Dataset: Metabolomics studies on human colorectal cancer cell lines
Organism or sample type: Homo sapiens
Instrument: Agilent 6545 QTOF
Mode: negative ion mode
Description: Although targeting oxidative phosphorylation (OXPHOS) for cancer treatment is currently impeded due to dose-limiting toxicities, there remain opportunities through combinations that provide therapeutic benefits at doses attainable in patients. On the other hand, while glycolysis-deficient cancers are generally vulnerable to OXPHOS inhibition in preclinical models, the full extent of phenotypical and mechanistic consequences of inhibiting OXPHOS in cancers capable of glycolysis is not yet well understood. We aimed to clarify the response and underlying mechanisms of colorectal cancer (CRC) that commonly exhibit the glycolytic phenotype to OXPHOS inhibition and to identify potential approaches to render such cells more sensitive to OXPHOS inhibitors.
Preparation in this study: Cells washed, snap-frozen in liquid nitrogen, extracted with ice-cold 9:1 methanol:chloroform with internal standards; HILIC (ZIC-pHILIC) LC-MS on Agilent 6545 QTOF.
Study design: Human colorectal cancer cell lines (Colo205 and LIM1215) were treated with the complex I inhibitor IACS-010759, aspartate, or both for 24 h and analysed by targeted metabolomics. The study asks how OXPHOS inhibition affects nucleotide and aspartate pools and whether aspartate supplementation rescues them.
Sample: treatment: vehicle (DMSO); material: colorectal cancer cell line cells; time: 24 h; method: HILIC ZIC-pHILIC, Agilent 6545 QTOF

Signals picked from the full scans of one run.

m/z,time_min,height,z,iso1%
190.031,6.13,4.5e3,-,-
716.552,6.13,3.1e3,-,-
342.046,6.13,2.7e3,-,-
245.918,6.14,3.1e3,-,-
774.542,6.14,2.2e3,-,-
253.017,6.14,2.1e3,-,-
255.087,6.14,2.0e3,-,-
749.532,6.14,1.9e3,-,-
560.900,6.16,4.5e3,-,-
764.553,6.16,2.7e3,-,-
347.103,6.16,2.1e3,-,-
833.607,6.16,1.9e3,-,-
250.981,6.17,2.5e3,-,-
847.622,6.18,3.1e3,-,-
233.039,6.18,2.2e3,-,-
779.562,6.18,2.1e3,-,-
120.053,6.21,5.7e3,-,-
434.124,6.21,2.3e3,-,-
864.568,6.21,2.3e3,-,-
109.008,6.21,2.1e3,-,-
220.936,6.24,2.3e3,-,-
444.996,6.25,3.7e3,-,-
808.597,6.25,2.1e3,-,-
544.991,6.26,3.0e3,-,-
344.041,6.28,3.2e3,-,-
251.030,6.28,2.5e3,-,-
419.080,6.28,2.1e3,-,-
603.985,6.29,2.5e3,-,-
247.454,6.31,4.6e3,-,-
293.196,6.31,3.2e3,-,-
416.111,6.33,4.1e3,-,-
108.997,6.34,3.3e3,-,-
436.110,6.34,2.9e3,-,-
436.087,6.35,5.0e3,-,-
498.980,6.35,2.3e3,-,-
258.940,6.35,2.1e3,-,-
471.965,6.36,3.7e3,-,-
594.990,6.36,2.2e3,-,-
235.009,6.37,2.5e3,-,-
790.539,6.37,2.2e3,-,-
